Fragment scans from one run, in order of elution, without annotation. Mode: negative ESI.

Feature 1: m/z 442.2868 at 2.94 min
134.044, 25%
147.038, 25%
268.125, 25%
392.266, 25%
392.283, 100%

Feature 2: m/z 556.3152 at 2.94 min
168.039, 3%
181.035, 3%
199.128, 3%
224.070, 11%
281.242, 94%
331.253, 6%
392.289, 8%
504.304, 6%
506.319, 100%
507.322, 6%

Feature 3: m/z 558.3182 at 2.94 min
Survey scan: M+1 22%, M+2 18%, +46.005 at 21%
242.079, 7%
279.221, 7%
281.249, 87%
282.247, 7%
283.263, 19%
303.236, 14%
500.264, 11%
506.323, 100%
507.319, 11%
508.326, 27%

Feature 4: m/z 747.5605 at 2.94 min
327.237, 11%
659.511, 100%
660.464, 11%
673.524, 88%
674.520, 16%
674.531, 11%
687.538, 11%
687.556, 11%
689.555, 11%
723.503, 11%

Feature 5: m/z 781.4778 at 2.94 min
92.928, 60%
92.937, 15%
659.493, 30%
673.506, 45%
673.535, 100%
687.530, 30%
745.479, 45%
747.460, 30%
747.506, 75%
781.468, 30%

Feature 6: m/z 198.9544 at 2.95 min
42.999, 100%
116.923, 24%
120.040, 24%
136.932, 12%
162.925, 12%
163.044, 36%
180.946, 24%

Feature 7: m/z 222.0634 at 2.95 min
59.011, 100%

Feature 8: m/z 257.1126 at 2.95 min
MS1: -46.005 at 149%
137.008, 40%
137.017, 100%
200.954, 20%
203.828, 40%
214.056, 80%

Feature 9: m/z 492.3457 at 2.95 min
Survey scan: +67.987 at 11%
78.963, 60%
196.042, 80%
224.065, 60%
253.214, 100%
255.230, 60%
267.274, 40%
284.273, 60%
285.077, 40%
392.285, 40%
481.251, 80%

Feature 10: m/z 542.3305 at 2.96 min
204.067, 11%
224.067, 32%
255.230, 22%
256.235, 22%
305.241, 43%
464.307, 22%
480.296, 54%
490.331, 54%
492.344, 100%
492.365, 43%

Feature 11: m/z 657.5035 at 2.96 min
78.963, 25%
168.039, 25%
480.311, 50%
488.488, 25%
490.316, 50%
490.338, 25%
492.328, 100%

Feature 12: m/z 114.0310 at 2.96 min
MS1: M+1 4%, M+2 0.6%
41.998, 100%

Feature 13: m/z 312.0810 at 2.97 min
92.020, 5%
92.032, 5%
108.018, 10%
119.036, 100%
133.013, 15%
150.044, 99%
162.040, 10%
202.053, 10%
250.065, 15%
276.067, 15%

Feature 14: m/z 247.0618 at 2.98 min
42.997, 50%
59.015, 100%
74.022, 50%
83.051, 50%
176.890, 50%

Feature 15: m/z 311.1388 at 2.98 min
43.001, 100%
98.957, 50%
130.086, 50%
133.019, 50%
164.070, 50%
175.080, 50%
175.095, 50%
250.085, 100%
275.074, 50%

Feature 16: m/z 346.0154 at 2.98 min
43.001, 100%
134.045, 50%
142.068, 50%
327.918, 50%
328.922, 50%

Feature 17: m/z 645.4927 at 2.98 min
92.925, 50%
143.045, 25%
168.042, 25%
253.203, 25%
259.244, 50%
303.226, 100%
478.297, 50%
478.324, 25%
593.415, 25%
645.491, 100%

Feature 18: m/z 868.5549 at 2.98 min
303.231, 10%
645.470, 20%
687.504, 10%
832.563, 30%
832.595, 20%
868.561, 100%

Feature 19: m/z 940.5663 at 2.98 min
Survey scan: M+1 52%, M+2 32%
418.667, 20%
645.502, 20%
737.531, 20%
832.563, 20%
868.524, 60%
868.582, 20%
940.560, 100%

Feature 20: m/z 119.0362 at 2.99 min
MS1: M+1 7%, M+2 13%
59.015, 100%

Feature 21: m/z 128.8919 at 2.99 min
59.013, 100%
80.967, 50%

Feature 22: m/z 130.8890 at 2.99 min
130.889, 100%

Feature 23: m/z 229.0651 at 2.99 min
41.996, 20%
46.998, 100%
58.976, 20%
83.014, 20%
100.039, 20%
109.045, 40%
148.050, 40%

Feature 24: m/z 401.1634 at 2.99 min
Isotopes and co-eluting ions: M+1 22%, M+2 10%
40.020, 2%
58.027, 2%
99.056, 11%
137.016, 9%
143.045, 38%
164.072, 5%
214.060, 9%
257.113, 100%
258.096, 2%
258.119, 5%

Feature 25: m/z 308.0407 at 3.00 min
140.044, 100%

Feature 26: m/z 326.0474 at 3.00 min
42.002, 25%
42.999, 50%
101.005, 75%
134.045, 50%
134.972, 25%
142.062, 100%
142.068, 25%
160.969, 50%
186.056, 50%
230.063, 100%

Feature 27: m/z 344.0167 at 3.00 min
94.923, 25%
142.067, 100%
160.974, 75%
178.978, 25%
186.049, 25%
186.064, 50%
214.048, 25%
230.059, 25%
230.136, 25%
257.120, 50%

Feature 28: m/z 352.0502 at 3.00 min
42.000, 50%
43.004, 50%
101.004, 50%
120.980, 100%
144.869, 50%
178.982, 50%
186.047, 50%
191.054, 50%
230.057, 100%
257.099, 50%

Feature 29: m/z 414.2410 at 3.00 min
74.022, 25%
120.975, 25%
130.084, 25%
134.047, 75%
204.063, 50%
267.982, 25%
278.074, 25%
336.271, 100%
368.247, 50%
380.262, 75%

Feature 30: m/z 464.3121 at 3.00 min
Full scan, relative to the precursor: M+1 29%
78.958, 15%
140.011, 4%
152.996, 4%
168.039, 7%
196.034, 13%
224.067, 28%
239.243, 5%
270.144, 4%
375.220, 13%
464.307, 100%

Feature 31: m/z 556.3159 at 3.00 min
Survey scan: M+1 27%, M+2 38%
224.071, 7%
261.051, 2%
279.233, 2%
281.242, 100%
282.246, 4%
464.317, 17%
506.319, 83%
507.325, 4%

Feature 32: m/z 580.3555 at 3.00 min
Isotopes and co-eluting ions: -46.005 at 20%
152.993, 8%
281.253, 100%
303.234, 23%
305.238, 23%
506.313, 73%
522.254, 15%
528.296, 38%
528.318, 23%
530.316, 30%
530.342, 15%

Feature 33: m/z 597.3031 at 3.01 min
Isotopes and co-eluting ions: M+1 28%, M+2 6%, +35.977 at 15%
153.000, 67%
179.031, 33%
281.237, 100%
282.246, 33%
283.255, 33%
299.112, 33%
303.234, 33%
303.248, 33%
437.269, 100%
506.306, 100%

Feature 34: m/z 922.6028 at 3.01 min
152.991, 33%
283.262, 33%
437.258, 67%
597.289, 100%
862.583, 33%
886.597, 100%
886.639, 67%
887.606, 33%
904.544, 33%
919.690, 33%

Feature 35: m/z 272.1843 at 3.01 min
96.020, 100%
162.044, 100%
226.184, 100%

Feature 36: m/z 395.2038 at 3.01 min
134.044, 100%
297.077, 100%

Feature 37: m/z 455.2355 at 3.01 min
127.051, 67%
153.052, 33%
223.952, 33%
224.956, 100%
227.197, 67%
344.108, 33%
455.242, 33%

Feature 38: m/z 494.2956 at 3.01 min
78.960, 17%
94.927, 17%
196.038, 34%
224.947, 17%
227.204, 34%
256.073, 17%
268.237, 17%
269.239, 51%
436.259, 51%
436.286, 100%

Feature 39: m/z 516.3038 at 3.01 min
78.955, 3%
142.964, 3%
152.994, 3%
224.069, 8%
239.239, 6%
241.219, 6%
464.274, 8%
464.310, 100%
465.307, 6%
466.320, 8%

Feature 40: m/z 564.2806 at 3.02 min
281.246, 100%
282.239, 33%
283.253, 67%
283.265, 33%
334.030, 33%
339.310, 33%
480.308, 33%
506.300, 67%
506.335, 67%
508.325, 67%

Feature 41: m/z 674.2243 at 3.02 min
92.925, 50%
94.927, 100%
281.249, 50%
333.969, 50%
506.306, 50%
564.269, 50%
564.396, 50%
616.214, 50%
672.397, 50%

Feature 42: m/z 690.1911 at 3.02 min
92.926, 33%
94.928, 100%
210.839, 33%
496.236, 33%
616.221, 33%
674.381, 33%
674.523, 100%
674.545, 33%
674.563, 33%

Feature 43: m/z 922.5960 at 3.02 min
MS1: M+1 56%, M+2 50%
690.473, 5%
690.521, 5%
690.547, 10%
690.576, 5%
862.591, 5%
862.620, 5%
886.593, 15%
887.622, 5%
922.594, 100%

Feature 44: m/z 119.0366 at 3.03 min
59.014, 100%
101.925, 2%

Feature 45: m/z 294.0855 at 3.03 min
42.003, 50%
59.016, 50%
124.050, 50%
130.084, 50%
142.092, 100%

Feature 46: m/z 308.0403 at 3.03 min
122.035, 100%
140.047, 100%
142.068, 100%
142.085, 100%
160.969, 100%

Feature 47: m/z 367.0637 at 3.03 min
59.015, 67%
74.027, 67%
99.999, 33%
126.019, 33%
151.040, 100%
198.046, 67%
241.061, 67%
241.079, 67%
253.080, 67%
269.041, 67%

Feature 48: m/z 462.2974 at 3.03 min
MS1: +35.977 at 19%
78.959, 60%
140.012, 80%
140.977, 40%
193.974, 20%
195.969, 20%
196.025, 40%
196.038, 100%
265.254, 80%
401.253, 40%
432.309, 60%

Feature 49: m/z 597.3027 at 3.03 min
92.926, 10%
152.996, 20%
196.042, 10%
279.230, 49%
283.258, 10%
307.260, 20%
437.252, 20%
462.281, 20%
504.301, 10%
597.299, 100%

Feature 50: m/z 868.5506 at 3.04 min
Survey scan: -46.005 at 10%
253.214, 18%
281.246, 36%
435.244, 36%
478.281, 36%
595.275, 36%
595.422, 18%
830.548, 18%
832.582, 100%
833.564, 36%

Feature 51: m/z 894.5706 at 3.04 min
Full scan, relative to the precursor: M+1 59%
832.570, 3%
858.573, 11%
868.553, 3%
885.543, 100%
886.543, 17%
894.573, 76%

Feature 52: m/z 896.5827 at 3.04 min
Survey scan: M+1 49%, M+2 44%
858.585, 4%
859.619, 1%
860.599, 12%
861.585, 1%
885.560, 5%
886.547, 1%
893.724, 1%
893.749, 1%
894.560, 11%
896.570, 100%

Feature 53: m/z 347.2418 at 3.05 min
65.015, 7%
92.024, 21%
119.036, 100%
162.039, 7%
201.107, 7%
211.125, 7%
328.917, 7%
347.238, 7%

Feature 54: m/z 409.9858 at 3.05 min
195.979, 100%
347.233, 100%

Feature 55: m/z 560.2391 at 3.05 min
255.231, 100%
282.247, 14%
283.265, 21%
303.229, 14%
305.253, 14%
307.257, 21%
335.290, 14%
480.312, 63%
480.336, 14%
508.335, 51%

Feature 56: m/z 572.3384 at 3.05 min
146.858, 33%
224.063, 33%
283.274, 67%
295.264, 33%
297.293, 33%
303.239, 67%
480.309, 33%
508.329, 100%
520.362, 67%
522.338, 67%

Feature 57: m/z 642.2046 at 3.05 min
94.923, 100%
520.314, 100%
522.351, 100%
524.257, 100%
584.213, 100%
592.406, 100%

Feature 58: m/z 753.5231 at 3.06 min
344.831, 18%
701.304, 18%
701.498, 37%
701.539, 37%
703.524, 100%
704.527, 18%

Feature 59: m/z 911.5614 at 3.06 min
148.857, 5%
701.516, 5%
703.524, 10%
754.367, 5%
911.561, 100%

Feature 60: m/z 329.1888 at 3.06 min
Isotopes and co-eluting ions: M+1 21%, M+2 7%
74.025, 50%
162.030, 50%
174.059, 50%
175.058, 50%
176.072, 100%
177.068, 50%
257.914, 50%

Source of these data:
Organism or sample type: Homo sapiens
Mass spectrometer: ABI Sciex 6600 TripleTOF
Run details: material: Cultured cells; genotype: wild type; strain: PLC/PRF/5 (PLC) hepatocellular carcinoma cell line; chromatography: HILIC; ACQUITY UPLC BEH Amide (100 x 2.1mm,1.7um)
Data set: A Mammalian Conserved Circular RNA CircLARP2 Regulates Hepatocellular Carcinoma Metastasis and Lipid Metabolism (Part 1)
